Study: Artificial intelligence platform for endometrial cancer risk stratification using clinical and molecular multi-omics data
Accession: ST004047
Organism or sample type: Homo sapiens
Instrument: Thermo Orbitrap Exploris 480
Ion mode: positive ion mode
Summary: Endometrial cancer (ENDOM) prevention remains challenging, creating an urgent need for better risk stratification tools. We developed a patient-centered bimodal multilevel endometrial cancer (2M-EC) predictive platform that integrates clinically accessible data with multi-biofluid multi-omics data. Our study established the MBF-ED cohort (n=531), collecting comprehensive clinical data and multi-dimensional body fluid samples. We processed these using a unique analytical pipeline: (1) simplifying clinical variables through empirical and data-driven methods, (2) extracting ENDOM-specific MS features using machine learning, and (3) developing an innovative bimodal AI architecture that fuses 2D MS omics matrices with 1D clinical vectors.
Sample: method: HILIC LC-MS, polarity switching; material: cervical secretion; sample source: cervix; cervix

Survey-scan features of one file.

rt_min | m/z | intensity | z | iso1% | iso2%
0.74 | 217.155 | 1.9e7 | - | - | -
0.74 | 386.275 | 1.9e7 | - | - | -
0.74 | 776.572 | 1.8e7 | - | - | -
0.74 | 118.086 | 1.6e7 | - | - | -
0.74 | 146.118 | 8.1e6 | - | - | -
0.74 | 601.519 | 7.8e6 | 1 | 30 | -
0.74 | 599.503 | 7.2e6 | 1 | 46 | -
0.74 | 327.264 | 7.2e6 | - | - | -
0.74 | 447.358 | 5.9e6 | - | - | -
0.74 | 419.363 | 5.3e6 | - | - | -
0.74 | 575.503 | 5.0e6 | - | - | -
0.74 | 465.369 | 5.0e6 | - | - | -
0.75 | 344.262 | 4.1e8 | - | - | -
0.75 | 372.293 | 3.2e8 | 1 | 25 | -
0.75 | 330.246 | 3.7e7 | - | - | -
0.75 | 316.231 | 3.2e7 | - | - | -
0.75 | 346.257 | 1.7e7 | - | - | -
0.75 | 233.150 | 1.2e7 | - | - | -
0.75 | 339.222 | 1.2e7 | - | - | -
0.75 | 483.378 | 1.1e7 | - | - | -
0.75 | 154.123 | 9.6e6 | - | - | -
0.75 | 212.165 | 8.8e6 | - | - | -
0.75 | 308.222 | 8.1e6 | - | - | -
0.75 | 310.201 | 7.7e6 | - | - | -
0.75 | 128.071 | 7.4e6 | - | - | -
0.75 | 290.212 | 5.5e6 | - | - | -
0.75 | 368.243 | 5.2e6 | - | - | -
0.75 | 499.374 | 4.8e6 | - | - | -
0.75 | 481.364 | 4.6e6 | - | - | -
0.75 | 291.196 | 4.6e6 | - | - | -
0.76 | 429.314 | 5.1e7 | - | - | -
0.76 | 637.970 | 2.4e7 | - | - | -
0.76 | 518.353 | 1.4e7 | 1 | 50 | -
0.76 | 594.446 | 6.6e6 | - | - | -
0.77 | 274.274 | 6.1e8 | 1 | 16 | 1
0.77 | 758.569 | 4.4e8 | 1 | 46 | -
0.77 | 782.569 | 3.3e8 | 1 | 50 | -
0.77 | 784.584 | 3.1e8 | 1 | 44 | -
0.77 | 786.599 | 2.2e8 | 1 | 47 | 16
0.77 | 302.305 | 1.8e8 | 1 | 21 | 3
0.77 | 760.583 | 1.8e8 | 1 | 42 | 11
0.77 | 806.569 | 1.3e8 | 1 | 46 | -
0.77 | 810.600 | 1.0e8 | 1 | 46 | -
0.77 | 808.583 | 9.2e7 | 1 | 45 | -
0.77 | 770.605 | 7.5e7 | 1 | 47 | -
0.77 | 794.605 | 6.7e7 | 1 | 54 | -
0.77 | 768.590 | 6.7e7 | 1 | 44 | -
0.77 | 184.073 | 5.9e7 | - | - | -
0.77 | 744.590 | 5.5e7 | 1 | 46 | 24
0.77 | 138.091 | 4.3e7 | 1 | 12 | -
0.77 | 766.574 | 3.9e7 | 1 | 52 | -
0.77 | 732.553 | 3.5e7 | - | - | -
0.77 | 756.554 | 3.5e7 | 1 | 46 | -
0.77 | 780.553 | 3.3e7 | 1 | 46 | -
0.77 | 86.060 | 3.2e7 | - | - | -
0.77 | 834.600 | 3.2e7 | - | - | -
0.77 | 288.290 | 3.1e7 | 1 | 24 | -
0.77 | 796.620 | 3.0e7 | 1 | 43 | -
0.77 | 772.621 | 2.8e7 | 1 | 41 | -
0.77 | 725.522 | 2.7e7 | 1 | 32 | -
0.77 | 703.508 | 2.3e7 | 1 | 34 | -
0.77 | 792.595 | 2.3e7 | 1 | 53 | -
0.77 | 724.528 | 2.1e7 | - | - | -
0.77 | 742.574 | 2.0e7 | - | - | -
0.77 | 747.534 | 2.0e7 | 1 | 71 | 39
0.77 | 791.560 | 2.0e7 | 2 | 79 | -
0.77 | 770.048 | 2.0e7 | - | - | -
0.77 | 318.300 | 1.9e7 | 1 | 18 | -
0.77 | 290.269 | 1.8e7 | - | - | -
0.77 | 100.076 | 1.8e7 | - | - | -
0.77 | 84.286 | 1.8e7 | - | - | -
0.77 | 832.584 | 1.7e7 | - | - | -
0.77 | 813.572 | 1.5e7 | 2 | 80 | -
0.77 | 86.953 | 1.4e7 | - | - | -
0.77 | 316.321 | 1.3e7 | - | - | -
0.77 | 818.603 | 1.3e7 | 1 | 43 | -
0.77 | 836.088 | 1.2e7 | - | - | -
0.77 | 87.177 | 1.2e7 | - | - | -
0.77 | 858.102 | 1.2e7 | 2 | 83 | -
0.77 | 750.544 | 1.1e7 | 1 | 49 | -
0.77 | 836.615 | 1.0e7 | - | - | -
0.77 | 822.638 | 9.0e6 | - | - | -
0.77 | 752.558 | 7.4e6 | 1 | 39 | -
0.77 | 346.331 | 7.3e6 | - | - | -
0.77 | 799.561 | 7.2e6 | - | - | -
0.77 | 87.401 | 7.1e6 | - | - | -
0.77 | 694.458 | 6.7e6 | - | - | -
0.77 | 830.568 | 6.2e6 | - | - | -
0.77 | 778.046 | 5.8e6 | - | - | -
0.77 | 821.570 | 5.3e6 | - | - | -
0.77 | 650.433 | 5.2e6 | - | - | -
0.79 | 282.279 | 5.8e7 | 1 | 23 | -
0.79 | 268.264 | 1.4e7 | - | - | -
0.79 | 254.248 | 8.6e6 | - | - | -
0.79 | 182.092 | 7.7e6 | - | - | -
0.79 | 256.264 | 7.3e6 | - | - | -
0.79 | 804.551 | 7.0e6 | - | - | -
0.79 | 788.545 | 5.9e6 | - | - | -
0.80 | 331.205 | 1.7e7 | 1 | 17 | -
0.80 | 102.128 | 1.3e7 | - | - | -
0.81 | 123.055 | 1.7e7 | 1 | 10 | -
0.83 | 458.472 | 7.8e6 | 1 | 33 | 8
0.84 | 217.105 | 7.1e6 | - | - | -
0.85 | 246.243 | 3.2e7 | - | - | -
0.85 | 195.123 | 8.8e6 | 1 | 9 | -
0.86 | 227.176 | 2.4e7 | 1 | 14 | -
0.86 | 747.534 | 6.9e6 | 2 | 97 | -
0.87 | 382.440 | 1.5e8 | 1 | 29 | 4
0.87 | 239.149 | 8.2e6 | 1 | 14 | -
0.90 | 120.065 | 1.3e7 | - | - | -
0.90 | 108.056 | 7.7e6 | - | - | -
0.91 | 769.547 | 6.1e6 | 2 | 89 | -
0.92 | 372.293 | 4.4e7 | 1 | 23 | 4
0.92 | 358.277 | 7.1e6 | 1 | 23 | -
0.93 | 344.262 | 7.0e7 | 1 | 20 | 4
0.93 | 290.269 | 1.1e7 | 1 | 18 | -
0.94 | 330.246 | 6.7e6 | 1 | 20 | -
0.95 | 316.230 | 6.5e6 | 1 | 21 | -
0.96 | 330.336 | 8.5e6 | 1 | 24 | -
0.96 | 283.175 | 7.3e6 | - | - | -
0.97 | 302.305 | 4.8e7 | 1 | 21 | -
0.97 | 380.331 | 1.1e7 | 1 | 24 | 4
0.97 | 123.055 | 9.4e6 | - | - | -
0.97 | 791.559 | 6.0e6 | 2 | 73 | -
0.98 | 120.066 | 3.2e7 | 1 | 5 | -
0.98 | 74.097 | 1.7e7 | - | - | -
0.98 | 102.055 | 1.3e7 | 1 | 4 | -
0.98 | 288.290 | 1.2e7 | - | - | -
0.98 | 111.055 | 7.0e6 | - | - | -
0.98 | 327.201 | 4.8e6 | 1 | 14 | -
1.00 | 274.274 | 2.0e8 | 1 | 18 | 2
1.00 | 429.314 | 4.7e6 | - | - | -
1.01 | 282.279 | 3.7e7 | 1 | 22 | -
1.02 | 300.290 | 8.9e6 | 1 | 21 | -
1.04 | 304.287 | 5.7e7 | - | - | -
1.04 | 332.331 | 2.6e7 | 1 | 27 | -
1.05 | 304.329 | 1.3e7 | - | - | -
1.05 | 305.322 | 6.8e6 | - | - | -
1.05 | 318.315 | 6.7e6 | - | - | -
1.05 | 280.264 | 5.7e6 | - | - | -
1.05 | 268.264 | 5.6e6 | - | - | -
1.05 | 76.075 | 5.1e6 | - | - | -
1.06 | 304.323 | 2.9e7 | - | - | -
1.06 | 246.243 | 2.0e7 | - | - | -
1.08 | 305.326 | 1.0e7 | - | - | -
1.08 | 681.493 | 4.9e6 | - | - | -
1.09 | 304.299 | 6.1e9 | 1 | 24 | 3
1.09 | 212.237 | 2.4e8 | 1 | 14 | 2
1.09 | 91.053 | 3.0e7 | 1 | 11 | -
1.09 | 91.055 | 2.3e7 | 1 | 14 | -
1.09 | 643.569 | 7.7e6 | - | - | -
1.09 | 76.076 | 6.6e6 | - | - | -
1.09 | 91.056 | 6.1e6 | - | - | -
1.09 | 644.573 | 5.4e6 | - | - | -
1.11 | 670.588 | 5.8e6 | - | - | -
1.12 | 254.248 | 5.1e6 | - | - | -
1.17 | 153.066 | 4.7e6 | - | - | -
1.24 | 458.472 | 5.2e6 | 1 | 35 | -
1.27 | 256.300 | 2.5e7 | 1 | 19 | 2
1.27 | 130.086 | 9.4e6 | 1 | 8 | -
1.27 | 147.076 | 7.7e6 | 1 | 6 | -
1.27 | 148.097 | 7.2e6 | 1 | 8 | -
1.27 | 290.269 | 4.6e6 | - | - | -
1.29 | 388.254 | 4.7e6 | - | - | -
1.30 | 382.440 | 1.4e8 | 1 | 30 | 4
1.31 | 318.279 | 7.8e6 | 1 | 27 | -
1.33 | 84.044 | 6.3e6 | - | - | -
1.35 | 74.096 | 1.9e7 | - | - | -
1.35 | 362.151 | 1.3e7 | - | - | -
1.36 | 298.097 | 8.1e6 | - | - | -
1.39 | 228.269 | 6.9e7 | 1 | 16 | 1
1.39 | 432.280 | 5.2e6 | - | - | -
1.41 | 144.065 | 2.5e7 | 1 | 8 | -
1.42 | 74.096 | 1.9e7 | - | - | -
1.44 | 282.279 | 3.5e7 | 1 | 20 | 2
1.44 | 111.055 | 2.7e7 | 1 | 6 | -
1.44 | 84.044 | 7.7e6 | 1 | 5 | -
1.44 | 280.264 | 6.7e6 | 1 | 23 | -
1.45 | 161.092 | 1.7e7 | - | - | -
1.45 | 766.574 | 9.2e6 | 1 | 54 | -
1.45 | 300.290 | 7.1e6 | 1 | 22 | -
1.47 | 380.331 | 8.6e6 | 1 | 33 | -
1.48 | 340.259 | 2.3e7 | - | - | -
1.48 | 268.264 | 6.1e6 | - | - | -
1.49 | 834.600 | 9.1e6 | 1 | 44 | -
1.49 | 362.241 | 4.9e6 | 1 | 26 | -
1.49 | 832.585 | 4.6e6 | - | - | -
1.50 | 794.605 | 1.6e7 | 1 | 53 | -
1.52 | 748.527 | 6.4e6 | 1 | 48 | -
1.52 | 254.248 | 4.7e6 | 1 | 15 | -
1.54 | 810.600 | 1.8e7 | 1 | 50 | -
1.54 | 809.587 | 8.8e6 | - | - | -
1.56 | 332.331 | 2.7e7 | 1 | 25 | -
1.56 | 476.306 | 5.4e6 | 1 | 22 | 7
1.57 | 74.097 | 2.0e7 | - | - | -
1.57 | 808.583 | 1.9e7 | - | - | -
1.58 | 318.315 | 7.7e6 | 1 | 22 | -
1.58 | 258.280 | 4.7e6 | 1 | 23 | -
1.61 | 806.569 | 2.9e7 | 1 | 52 | -
1.62 | 724.527 | 6.6e6 | - | - | -
1.63 | 304.299 | 6.0e9 | 1 | 25 | 3
1.63 | 212.237 | 2.1e8 | 1 | 14 | -
1.63 | 91.055 | 2.3e7 | 1 | 10 | -
1.63 | 76.076 | 6.4e6 | - | - | -
1.65 | 91.053 | 2.6e7 | 1 | 9 | -
1.65 | 643.570 | 5.3e6 | - | - | -
1.67 | 796.619 | 4.9e6 | - | - | -
1.69 | 768.590 | 1.1e7 | 1 | 50 | -
1.71 | 782.569 | 7.1e7 | 1 | 49 | -
1.71 | 111.055 | 2.1e7 | 1 | 6 | -
1.71 | 812.614 | 6.7e6 | 1 | 48 | 22
1.71 | 320.295 | 6.2e6 | - | - | -
1.71 | 804.551 | 5.8e6 | 1 | 46 | -
1.72 | 382.440 | 1.1e8 | 1 | 30 | 4
1.72 | 340.259 | 3.3e7 | 1 | 21 | -
1.72 | 520.333 | 5.9e6 | 1 | 27 | -
1.72 | 780.552 | 5.1e6 | 1 | 52 | -
1.72 | 362.241 | 4.6e6 | 1 | 22 | -
1.77 | 74.097 | 2.1e7 | - | - | -
1.80 | 772.620 | 5.8e6 | 1 | 50 | 16
1.82 | 770.605 | 1.3e7 | 1 | 56 | -
1.86 | 256.300 | 2.3e7 | 1 | 20 | -
1.86 | 74.096 | 2.0e7 | - | - | -
1.89 | 784.584 | 6.2e7 | 1 | 48 | -
1.89 | 786.599 | 4.0e7 | 1 | 47 | 17
1.89 | 74.097 | 2.0e7 | - | - | -
1.90 | 564.359 | 6.6e6 | 1 | 24 | -
1.90 | 318.279 | 5.8e6 | 1 | 25 | -
1.90 | 184.073 | 4.7e6 | - | - | -
1.91 | 380.331 | 6.0e6 | 1 | 34 | -
1.92 | 230.248 | 1.0e7 | - | - | -
1.97 | 744.590 | 5.1e6 | - | - | -
1.98 | 228.269 | 5.0e7 | 1 | 18 | -
1.99 | 226.180 | 1.1e7 | - | - | -
2.00 | 332.331 | 1.7e7 | - | - | -
2.01 | 756.554 | 4.8e6 | - | - | -
2.03 | 304.323 | 1.9e7 | - | - | -
2.04 | 760.583 | 2.4e7 | 1 | 40 | 13
2.04 | 304.336 | 5.2e6 | - | - | -
2.04 | 76.076 | 4.5e6 | - | - | -
2.05 | 758.569 | 5.3e7 | 1 | 45 | -
2.07 | 318.316 | 5.9e6 | - | - | -
2.10 | 171.149 | 1.7e7 | - | - | -
2.10 | 305.280 | 9.8e6 | - | - | -
2.10 | 76.076 | 5.8e6 | - | - | -
2.11 | 304.299 | 5.1e9 | 1 | 24 | 3
2.11 | 91.053 | 2.3e7 | 1 | 10 | -
2.11 | 643.569 | 9.8e6 | 1 | 48 | -
2.11 | 670.588 | 6.6e6 | 1 | 68 | -
2.12 | 212.237 | 1.6e8 | 1 | 17 | 2
2.12 | 91.055 | 2.1e7 | 1 | 11 | -
2.14 | 304.330 | 7.6e6 | - | - | -
2.14 | 305.327 | 6.9e6 | - | - | -
2.22 | 732.553 | 6.9e6 | 1 | 50 | -
2.25 | 304.323 | 7.0e6 | - | - | -
2.30 | 256.300 | 2.2e7 | 1 | 19 | -
2.32 | 180.088 | 4.9e6 | 1 | 10 | -
2.33 | 318.279 | 8.5e6 | - | - | -
2.38 | 74.097 | 1.0e7 | - | - | -
2.39 | 228.269 | 8.2e7 | 1 | 17 | -
2.39 | 137.046 | 8.0e6 | - | - | -
2.40 | 170.093 | 5.7e6 | 1 | 9 | -
2.43 | 74.097 | 9.8e6 | - | - | -
2.51 | 184.064 | 6.4e6 | 1 | 6 | 6
2.52 | 74.097 | 1.1e7 | - | - | -
2.52 | 230.248 | 1.0e7 | 1 | 18 | -
2.58 | 320.295 | 1.7e7 | 1 | 24 | 3
2.60 | 766.574 | 9.5e6 | 1 | 46 | -
2.60 | 792.590 | 5.8e6 | 1 | 50 | -
2.62 | 794.605 | 1.8e7 | 1 | 50 | -
2.62 | 834.600 | 9.9e6 | 1 | 51 | -
2.62 | 132.102 | 9.3e6 | 1 | 7 | 4
2.62 | 258.280 | 5.6e6 | 1 | 17 | -
2.62 | 832.584 | 5.4e6 | 1 | 44 | -
2.62 | 724.527 | 4.6e6 | 1 | 48 | -
2.62 | 836.614 | 4.5e6 | 1 | 44 | -
2.63 | 806.569 | 3.5e7 | - | - | -
2.63 | 810.600 | 2.9e7 | 1 | 49 | -
2.63 | 808.584 | 2.6e7 | - | - | -
2.63 | 226.159 | 1.3e7 | 1 | 19 | -
2.66 | 807.572 | 1.8e7 | - | - | -
2.66 | 809.588 | 1.3e7 | - | - | -
2.66 | 151.116 | 9.8e6 | - | - | -
2.66 | 796.621 | 7.1e6 | 1 | 44 | -
2.67 | 768.590 | 1.4e7 | 1 | 46 | -
2.67 | 812.613 | 9.9e6 | 1 | 47 | -
2.70 | 782.569 | 8.2e7 | 1 | 51 | -
2.70 | 780.553 | 7.3e6 | - | - | -
2.70 | 742.574 | 5.4e6 | - | - | -
2.71 | 150.112 | 1.5e8 | - | - | -
2.71 | 230.248 | 2.9e7 | 1 | 16 | -
2.71 | 113.035 | 1.0e7 | 1 | 6 | -
2.71 | 74.097 | 8.9e6 | - | - | -
2.71 | 194.139 | 5.3e6 | 1 | 9 | -
2.71 | 166.072 | 4.7e6 | 1 | 8 | -
2.73 | 784.584 | 9.8e7 | 1 | 45 | -
2.73 | 786.600 | 7.3e7 | 1 | 44 | 17
2.73 | 770.605 | 1.9e7 | 1 | 52 | -
2.73 | 184.073 | 1.2e7 | 1 | 5 | -
2.73 | 772.620 | 8.8e6 | 1 | 47 | 13
2.74 | 136.062 | 5.6e7 | 1 | 6 | -
2.74 | 102.128 | 1.3e7 | 1 | 7 | -
2.75 | 113.035 | 1.2e7 | 1 | 5 | -
2.76 | 744.590 | 1.3e7 | 1 | 45 | -
2.77 | 758.569 | 1.4e8 | 1 | 48 | -
2.77 | 760.583 | 6.0e7 | 1 | 42 | 11
2.77 | 756.553 | 1.1e7 | 1 | 51 | -
2.77 | 84.286 | 5.1e6 | - | - | -
2.78 | 130.159 | 1.2e7 | 1 | 8 | -
2.79 | 732.553 | 1.0e7 | 1 | 45 | 17
2.81 | 210.134 | 1.5e7 | 1 | 9 | -
2.85 | 257.114 | 8.6e6 | 1 | 13 | -
2.87 | 114.066 | 1.6e7 | - | - | -
2.88 | 331.205 | 2.3e7 | 1 | 19 | 2
2.89 | 138.043 | 5.5e6 | 1 | 7 | -
2.90 | 137.046 | 3.2e8 | 1 | 6 | -
2.93 | 114.060 | 6.2e6 | - | - | -
2.95 | 137.042 | 4.9e6 | - | - | -
2.96 | 114.066 | 1.0e9 | 1 | 0 | -
2.96 | 268.104 | 1.6e8 | 1 | 11 | 1
2.96 | 115.070 | 5.0e7 | 1 | 1 | -
2.96 | 136.062 | 3.5e7 | - | - | -
2.96 | 453.343 | 1.5e7 | 1 | 27 | -
2.96 | 227.125 | 1.5e7 | - | - | -
2.96 | 115.063 | 1.2e7 | 1 | 6 | -
2.96 | 86.071 | 8.5e6 | - | - | -
2.96 | 197.981 | 6.9e6 | - | - | -
2.99 | 136.048 | 1.5e7 | - | - | -
2.99 | 115.063 | 8.8e6 | - | - | -
3.03 | 114.061 | 5.7e6 | - | - | -
3.06 | 790.559 | 6.7e6 | 1 | 49 | 17
3.07 | 331.205 | 5.6e7 | 1 | 17 | 4
3.13 | 74.097 | 6.7e6 | - | - | -
3.14 | 428.374 | 1.7e7 | 1 | 29 | 5
3.15 | 426.358 | 8.4e6 | 1 | 29 | -
3.15 | 279.171 | 6.2e6 | 1 | 18 | -
3.18 | 424.342 | 5.0e6 | 1 | 36 | -
3.21 | 400.342 | 1.9e7 | 1 | 27 | 3
3.21 | 317.189 | 1.6e7 | 1 | 19 | 5
3.25 | 74.097 | 6.3e6 | - | - | -
3.25 | 530.287 | 6.1e6 | 1 | 29 | 10
3.28 | 428.374 | 3.1e7 | 1 | 29 | 5
3.30 | 166.072 | 2.0e7 | 1 | 6 | -
3.30 | 426.358 | 1.8e7 | 1 | 29 | -
3.34 | 424.342 | 1.0e7 | 1 | 28 | -
3.34 | 245.186 | 8.7e6 | 1 | 15 | -
3.35 | 400.342 | 3.4e7 | 1 | 26 | 4
3.38 | 265.155 | 2.6e7 | 1 | 15 | 1
3.41 | 210.080 | 2.1e7 | 1 | 8 | 6
3.41 | 627.535 | 5.2e6 | 1 | 46 | -
3.42 | 263.143 | 8.5e6 | 1 | 14 | 5
3.42 | 372.311 | 7.3e6 | 1 | 25 | -
3.45 | 112.051 | 4.3e7 | - | - | -
3.46 | 591.421 | 5.5e6 | - | - | -
3.47 | 701.559 | 5.9e6 | 1 | 44 | -
3.47 | 466.329 | 5.4e6 | 1 | 26 | -
3.49 | 566.428 | 6.5e6 | 1 | 35 | 7
3.52 | 344.280 | 4.9e6 | 1 | 18 | -
3.55 | 524.371 | 2.5e7 | 1 | 28 | -
3.55 | 627.535 | 9.8e6 | 1 | 46 | -
3.56 | 523.359 | 8.3e6 | - | - | -
3.58 | 466.329 | 7.3e6 | 1 | 29 | -
3.59 | 208.133 | 2.9e7 | 1 | 12 | -
3.59 | 520.340 | 2.1e7 | 1 | 29 | -
3.59 | 417.278 | 1.2e7 | 1 | 25 | -
3.59 | 439.260 | 5.3e6 | 1 | 25 | -
3.60 | 304.166 | 8.3e6 | 1 | 20 | -
3.62 | 438.298 | 1.1e7 | 1 | 22 | -
3.63 | 524.371 | 4.3e7 | 1 | 29 | 5
3.63 | 316.248 | 1.5e7 | 1 | 23 | 2
3.63 | 546.353 | 1.0e7 | 1 | 29 | -
3.63 | 562.327 | 4.9e6 | 1 | 29 | 10
3.65 | 231.171 | 2.2e7 | 1 | 11 | 1
3.65 | 544.338 | 1.3e7 | 1 | 29 | -
3.66 | 522.355 | 3.5e7 | 1 | 28 | -
3.67 | 188.071 | 2.1e7 | 1 | 12 | -
3.67 | 314.233 | 1.9e7 | 1 | 19 | -
3.67 | 247.144 | 1.7e7 | 1 | 15 | -
3.68 | 520.340 | 2.3e7 | 1 | 31 | -
3.68 | 542.322 | 5.1e6 | 1 | 29 | -
3.69 | 496.340 | 8.8e7 | 1 | 27 | 4
3.69 | 518.322 | 1.8e7 | 1 | 29 | -
3.69 | 534.296 | 1.0e7 | 1 | 26 | 9
3.70 | 508.376 | 5.4e6 | 1 | 25 | -
3.72 | 482.325 | 6.7e6 | 1 | 26 | -
3.74 | 480.309 | 7.3e6 | 1 | 23 | -
3.76 | 482.360 | 7.6e6 | 1 | 27 | 7
3.78 | 275.143 | 6.7e6 | 1 | 14 | 5
3.81 | 288.217 | 2.4e7 | 1 | 17 | 2
3.81 | 310.201 | 7.5e6 | 1 | 19 | -
3.87 | 116.107 | 4.8e6 | 1 | 6 | -
3.88 | 137.046 | 1.6e7 | 1 | 6 | -
3.89 | 307.044 | 1.8e7 | 1 | 11 | 7
3.91 | 217.155 | 1.3e7 | 1 | 11 | -
3.91 | 291.070 | 1.3e7 | 1 | 12 | 2
3.93 | 210.110 | 8.4e6 | 1 | 10 | -
3.93 | 170.118 | 5.6e6 | 1 | 10 | -
3.96 | 286.202 | 1.9e7 | 1 | 17 | 2
3.99 | 334.274 | 2.3e7 | 1 | 24 | 3
4.08 | 152.057 | 5.4e6 | 1 | 7 | -
